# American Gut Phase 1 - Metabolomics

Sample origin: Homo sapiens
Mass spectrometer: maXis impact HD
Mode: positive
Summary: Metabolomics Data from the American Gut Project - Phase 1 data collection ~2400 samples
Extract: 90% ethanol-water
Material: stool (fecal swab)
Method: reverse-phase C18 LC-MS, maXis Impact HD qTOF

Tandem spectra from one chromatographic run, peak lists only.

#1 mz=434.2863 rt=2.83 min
87.0427 2%
89.0590 42%
90.0623 2%
131.0708 1%
133.0855 43%
134.0883 3%
177.1121 21%
178.1151 2%
221.1376 7%
239.1486 1%
265.1638 3%
283.1759 1%
309.1913 3%
327.1993 3%
371.2275 3%
372.2299 1%
415.2537 100%
416.2574 23%
417.2584 5%
432.2805 31%
434.2860 2%

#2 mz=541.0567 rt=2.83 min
108.0423 4%
156.0109 63%
156.0783 2%
157.0114 4%
160.0948 1%
165.0998 2%
184.0811 2%
217.0831 2%
224.0944 2%
227.0652 2%
227.1019 2%
235.0993 1%
243.1788 1%
270.1275 2%
270.7693 2%
270.9586 1%
271.0315 100%
271.1436 1%
271.1665 2%
272.0335 16%
273.0274 9%
285.0283 2%
293.1628 2%
296.1948 1%
302.0859 1%
372.1506 1%
416.1101 1%
460.1917 2%
481.2091 2%
492.2663 2%
510.7279 2%
521.2471 2%
534.7255 2%
539.2318 3%
539.2665 3%
539.3193 1%

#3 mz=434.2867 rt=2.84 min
87.0431 2%
89.0590 31%
90.0629 1%
131.0690 1%
133.0852 37%
134.0891 2%
177.1118 19%
178.1152 2%
221.1384 7%
265.1637 3%
283.1756 1%
309.1909 2%
327.2012 3%
371.2281 4%
415.2538 100%
416.2575 22%
417.2591 5%
432.2801 32%
434.2849 1%

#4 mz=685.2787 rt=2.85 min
87.0413 1%
89.0591 10%
90.0631 2%
123.0028 1%
132.0898 1%
133.0846 26%
134.0880 2%
156.0099 10%
177.1113 6%
178.1052 2%
182.0376 1%
197.0211 1%
221.1374 3%
227.1835 1%
233.0655 1%
233.1500 1%
265.1580 2%
271.0312 10%
272.0316 1%
273.2156 2%
275.1371 2%
281.1160 1%
283.1652 1%
294.0810 1%
299.0926 1%
301.0802 1%
327.2047 2%
333.0743 2%
353.1832 1%
415.2549 100%
416.1965 2%
416.2569 21%
417.2616 5%
520.1047 1%
682.3160 2%
683.3280 2%

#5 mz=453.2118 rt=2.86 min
145.1330 1%
151.1089 1%
192.0618 2%
194.0915 1%
194.1181 1%
220.0591 1%
258.0952 2%
277.0664 1%
279.1378 1%
310.1279 2%
328.1443 3%
350.1808 1%
384.1686 1%
393.2085 13%
394.2050 1%
434.2268 1%
450.2683 1%
451.2146 100%
453.2118 75%

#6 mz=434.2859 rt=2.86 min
87.0431 2%
89.0589 35%
90.0629 2%
133.0853 38%
134.0896 3%
177.1113 20%
178.1158 2%
221.1377 6%
265.1639 3%
283.1745 2%
309.1929 1%
327.1997 3%
371.2267 3%
397.2438 1%
415.2536 100%
416.2570 22%
417.2603 5%
432.2797 29%
434.2828 2%

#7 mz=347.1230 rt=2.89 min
84.0799 21%
86.0930 24%
102.0549 11%
115.0579 10%
138.0918 11%
142.0363 12%
146.0602 10%
150.0397 10%
156.0266 11%
167.1135 11%
168.0857 11%
182.0846 21%
194.0692 19%
199.0895 15%
211.1588 11%
221.0667 17%
221.1198 14%
239.8380 11%
249.1226 11%
253.1136 11%
261.0963 11%
262.1105 12%
281.1007 11%
286.1742 13%
287.1651 14%
287.1889 11%
301.1237 14%
304.1460 37%
315.6562 11%
316.1468 13%
318.0974 14%
323.0846 11%
345.1396 12%
345.1812 27%
345.2531 13%
347.1248 100%

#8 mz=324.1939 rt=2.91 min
83.0838 2%
107.0500 2%
108.0806 2%
115.0527 2%
120.0451 3%
120.0807 2%
126.0906 4%
134.0120 2%
138.0911 4%
163.0868 13%
168.1010 4%
178.1105 2%
179.1387 2%
181.0966 100%
182.1006 12%
183.0468 2%
186.0902 2%
188.0498 2%
194.0813 2%
205.0600 2%
222.1588 2%
237.1736 3%
245.1659 3%
261.1194 2%
265.1187 2%
284.0873 3%
289.6970 2%
305.0956 3%
306.0936 3%
306.2099 2%
307.1596 2%
309.1770 3%
322.1754 2%
322.2164 6%
322.2573 3%
324.1911 17%

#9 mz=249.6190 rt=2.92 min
121.0260 6%
133.0313 5%
134.9614 5%
139.0515 12%
141.0107 7%
145.0174 19%
161.0649 29%
163.0277 22%
174.0734 9%
176.0689 5%
179.0072 5%
183.0762 14%
187.0306 5%
189.0430 33%
205.0918 38%
207.0529 23%
208.0531 6%
208.0919 6%
218.1006 5%
225.0642 5%
227.1034 100%
229.1123 10%
233.0677 14%
233.1675 6%
234.0699 5%
237.0568 6%

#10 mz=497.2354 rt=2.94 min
103.1239 1%
120.0789 1%
166.0879 1%
177.1380 1%
188.0660 1%
196.1133 2%
199.0446 1%
200.0883 1%
249.1151 1%
274.1335 1%
333.1912 1%
334.1282 1%
402.1305 1%
410.1411 1%
437.2332 5%
438.2327 2%
447.2301 1%
459.2855 1%
468.1953 1%
478.2166 1%
478.2722 1%
479.1974 1%
495.2419 67%
497.2357 100%

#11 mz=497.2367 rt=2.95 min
437.2355 11%
438.2373 1%
495.1490 1%
495.2406 100%
497.2363 41%

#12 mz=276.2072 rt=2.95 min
100.0685 2%
109.0378 4%
116.0349 3%
120.0821 5%
126.0900 3%
135.1195 3%
136.0936 3%
137.1045 2%
144.0789 2%
149.1107 3%
150.1136 3%
151.1229 42%
152.1308 3%
172.0256 2%
189.1383 3%
190.0781 3%
193.1304 3%
198.1487 3%
199.0687 3%
200.1179 3%
201.1010 3%
203.1560 8%
210.0432 2%
217.1094 3%
229.0955 4%
231.0705 2%
231.1493 2%
232.1145 3%
234.9246 2%
243.1818 2%
249.1508 3%
254.0960 2%
254.1210 2%
259.1259 3%
261.0779 3%
276.2061 100%

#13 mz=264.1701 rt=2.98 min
81.0441 24%
86.0971 19%
89.0588 23%
116.0786 21%
120.0777 41%
121.0274 18%
137.0069 21%
138.0889 21%
139.1215 55%
140.1298 23%
141.0900 32%
142.0854 19%
142.0962 24%
144.0800 20%
145.0230 26%
154.1263 18%
160.0958 24%
167.0906 19%
171.1125 28%
176.0550 22%
178.9906 20%
185.0705 21%
186.1127 19%
189.0757 21%
191.1599 24%
202.0849 28%
205.0881 19%
205.1327 30%
211.1126 29%
211.1760 19%
215.0916 21%
218.1145 20%
219.0849 19%
222.1638 50%
257.1077 21%
264.1678 100%

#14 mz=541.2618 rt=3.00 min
98.0943 1%
126.0937 1%
133.0785 1%
157.0933 1%
164.0722 2%
182.0795 2%
185.1016 1%
191.1073 1%
195.0763 1%
224.0869 1%
231.0354 1%
233.1306 1%
242.0424 1%
247.1122 1%
271.1432 1%
278.1136 1%
293.1935 1%
301.6972 1%
313.1425 1%
323.1132 1%
325.1747 2%
326.1842 1%
372.1060 1%
389.1907 1%
393.0092 1%
403.1823 1%
409.4423 1%
456.1535 1%
507.2269 1%
517.3905 1%
523.2404 1%
525.2091 1%
538.0846 1%
538.2708 2%
539.2742 1%
541.2621 100%

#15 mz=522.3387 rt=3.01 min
87.0434 2%
89.0592 30%
90.0623 2%
131.0710 2%
133.0854 38%
134.0893 3%
175.0954 2%
177.1116 20%
178.1144 2%
221.1386 8%
265.1637 5%
283.1757 2%
309.1903 3%
327.2006 1%
353.2168 2%
371.2278 1%
397.2437 2%
415.2534 2%
459.2799 3%
485.2970 1%
503.3068 100%
504.3098 21%
505.3134 5%
520.3335 95%
522.3401 5%

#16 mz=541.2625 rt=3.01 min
84.0436 1%
90.0504 1%
103.1184 1%
120.0887 1%
126.0591 1%
133.0934 1%
164.0676 1%
170.1151 1%
174.0892 1%
177.1142 1%
182.0788 3%
215.1429 1%
229.1200 1%
243.1393 1%
246.9861 1%
260.0687 1%
270.1610 1%
274.1493 1%
281.1240 1%
293.1656 1%
295.0962 1%
304.2136 1%
315.1393 1%
323.1610 1%
339.1575 1%
398.9666 1%
417.2348 1%
435.2168 1%
491.2204 1%
494.2913 1%
508.3277 1%
525.2668 1%
538.2717 1%
538.6562 1%
539.2735 4%
541.2621 100%

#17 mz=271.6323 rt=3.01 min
97.0625 6%
109.0212 8%
121.0621 6%
139.0527 13%
145.0189 15%
161.0658 32%
163.0268 33%
167.0733 7%
170.0889 6%
174.0705 8%
181.0394 5%
183.0750 24%
188.1019 6%
189.0423 15%
196.0854 23%
205.0888 28%
207.0541 32%
210.0928 13%
211.0987 8%
215.0605 7%
218.1015 25%
221.1047 7%
227.1051 50%
231.0553 6%
233.0695 38%
238.1826 7%
249.1180 100%
251.0823 28%
253.0976 11%
256.1980 17%
259.0860 9%
270.1013 9%

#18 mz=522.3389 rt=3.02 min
87.0437 2%
89.0589 29%
90.0627 1%
131.0695 1%
133.0852 35%
134.0888 3%
175.0960 2%
177.1115 18%
178.1173 1%
221.1371 7%
265.1631 5%
309.1902 3%
327.2010 2%
353.2170 2%
371.2259 1%
397.2434 1%
415.2546 2%
459.2788 3%
503.3062 100%
504.3093 21%
505.3119 4%
520.3326 93%
522.3391 5%

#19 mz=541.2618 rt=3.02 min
160.0818 1%
182.0803 3%
228.1032 1%
248.7794 1%
255.1086 1%
273.0723 1%
281.1547 1%
283.1065 1%
395.1208 1%
454.4828 1%
479.1923 1%
481.2629 8%
482.2664 4%
482.6684 1%
539.1926 3%
539.2676 100%
541.2619 90%

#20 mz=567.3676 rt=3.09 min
87.0429 4%
89.0589 48%
90.0630 3%
117.0912 1%
131.0698 3%
133.0854 51%
134.0883 5%
175.0967 2%
177.1122 22%
178.1165 2%
221.1382 7%
222.1409 2%
265.1635 3%
283.1737 1%
309.1915 2%
353.2159 2%
371.2292 1%
397.2465 1%
415.2592 1%
441.2753 1%
459.2787 1%
503.3090 2%
547.3323 73%
548.3364 33%
549.3391 7%
564.3596 100%
565.3624 45%
567.3714 2%

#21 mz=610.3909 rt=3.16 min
87.0434 2%
89.0592 17%
131.0690 1%
133.0851 19%
134.0889 2%
175.0949 1%
177.1113 8%
221.1386 3%
265.1642 2%
309.1892 2%
353.2162 1%
547.3317 1%
591.3586 43%
592.3621 12%
593.3642 3%
608.3857 100%
610.3919 6%

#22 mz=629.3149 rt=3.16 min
85.0744 1%
129.0999 1%
132.1092 1%
145.0970 1%
153.0233 1%
154.0796 1%
166.0496 1%
208.0792 1%
208.9697 1%
210.0920 1%
219.1228 1%
232.1073 1%
253.0922 1%
289.1835 1%
293.0764 1%
314.1766 1%
315.1514 1%
318.6904 1%
359.1809 1%
363.1737 1%
393.2929 1%
413.1464 1%
422.1701 1%
439.1663 1%
536.2914 1%
552.0931 1%
559.0518 1%
568.2414 1%
612.3204 1%
614.3223 1%
621.7263 1%
626.3378 1%
626.3830 1%
627.2710 2%
627.3188 2%
629.3146 100%

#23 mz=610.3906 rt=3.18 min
87.0429 4%
89.0592 28%
90.0621 2%
133.0851 31%
134.0888 2%
175.0965 1%
177.1119 13%
178.1147 1%
221.1391 3%
309.1901 1%
353.2184 1%
397.2395 1%
547.3352 1%
591.3587 44%
592.3615 15%
593.3676 3%
608.3862 100%
610.3916 5%

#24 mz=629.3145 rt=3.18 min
86.0953 2%
153.8831 1%
164.0767 2%
180.0804 4%
197.1162 2%
211.0992 1%
213.1237 3%
221.1344 2%
253.0997 1%
257.1152 1%
285.1276 2%
287.1129 2%
299.0819 1%
301.0836 2%
320.1780 1%
340.1780 2%
343.1672 1%
360.1719 2%
361.1632 2%
372.1121 1%
383.1844 1%
446.2140 1%
482.7224 1%
506.7155 1%
522.1998 1%
524.1342 1%
538.2083 2%
569.3151 11%
570.3154 3%
585.3725 1%
611.2100 1%
611.3750 1%
621.2543 2%
622.1780 1%
627.3185 86%
629.3152 100%

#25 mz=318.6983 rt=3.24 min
80.0537 15%
87.0428 2%
89.0592 98%
90.0627 5%
102.0668 36%
102.0965 2%
111.0712 5%
124.0795 26%
126.0905 3%
133.0852 100%
134.0892 6%
146.0934 15%
150.0917 5%
151.0941 3%
155.0984 31%
168.1068 2%
177.1104 46%
178.1164 2%
179.1293 2%
195.0892 5%
196.0957 7%
199.1272 13%
211.0841 2%
212.0962 2%
221.1358 4%
240.0875 3%
241.0963 8%
243.1599 2%
256.0947 2%
283.1048 7%
301.1157 4%
301.1464 3%
302.1245 2%
303.0793 2%
303.1148 2%
317.1631 2%

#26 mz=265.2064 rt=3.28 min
86.0956 5%
106.0393 5%
107.0845 4%
112.1053 5%
117.0652 5%
121.0674 9%
123.0458 6%
128.1075 13%
131.0499 5%
143.0818 4%
144.0378 5%
166.0879 5%
170.0578 5%
182.0799 4%
186.0911 6%
189.0413 4%
189.1290 4%
192.1020 8%
198.1427 7%
205.1307 4%
205.1640 5%
207.1448 8%
220.0798 4%
221.0729 10%
221.1060 6%
235.0584 5%
235.1780 16%
239.1207 7%
240.1496 6%
243.1396 7%
244.0355 6%
244.1809 15%
247.1289 4%
250.0748 5%
256.1898 6%
265.2032 100%

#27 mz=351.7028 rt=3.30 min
80.0542 5%
89.0592 100%
90.0618 6%
117.0863 7%
120.0863 8%
129.1010 5%
133.0853 58%
134.0851 8%
135.0977 6%
144.0788 62%
160.1445 4%
166.0903 63%
175.0985 4%
177.1113 49%
181.0906 5%
188.1020 44%
200.1380 4%
210.1111 9%
217.1066 4%
218.1073 4%
221.1383 22%
235.1397 6%
239.1483 15%
244.1445 6%
261.1317 6%
277.1949 5%
286.0881 5%
287.1441 4%
309.1998 7%
312.0914 4%
312.1259 7%
331.1636 4%
335.2065 4%
341.7042 4%
350.1674 5%

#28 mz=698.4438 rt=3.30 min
87.0444 3%
89.0590 27%
90.0635 2%
117.0878 1%
131.0677 2%
133.0849 29%
134.0876 2%
175.0963 2%
177.1122 10%
221.1392 3%
265.1649 1%
397.2399 1%
485.2935 1%
679.4109 26%
680.4143 7%
681.4127 3%
696.4384 100%
698.4419 9%

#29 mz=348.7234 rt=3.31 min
80.0530 7%
89.0586 100%
102.0670 13%
107.0679 3%
111.0716 4%
120.0797 5%
122.0663 3%
124.0804 14%
131.0719 4%
133.0849 81%
134.0869 4%
142.0948 3%
144.0738 10%
146.0930 13%
155.0978 31%
166.0880 17%
168.1080 4%
173.0841 3%
177.1124 64%
181.0996 4%
188.1090 11%
199.1245 12%
210.1116 3%
216.0640 3%
217.0982 3%
221.1388 22%
265.1663 4%
283.1734 3%
309.1932 6%
331.1871 4%
340.2099 16%
340.7169 4%
347.1703 6%
347.2012 5%

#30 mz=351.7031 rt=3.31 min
84.0815 8%
89.0584 84%
107.0658 7%
131.0672 12%
133.0845 57%
144.0772 74%
145.0827 9%
149.1205 8%
151.1021 8%
164.1030 10%
166.0903 100%
168.0517 11%
175.0925 7%
177.1108 70%
180.1490 7%
181.0993 12%
188.1037 59%
189.1071 8%
196.0791 7%
208.1177 11%
210.1103 7%
221.1304 7%
232.1295 8%
244.1628 12%
249.0675 12%
260.1089 7%
271.1502 10%
291.2051 7%
298.1928 8%
305.1614 7%
328.6779 7%
335.2102 7%
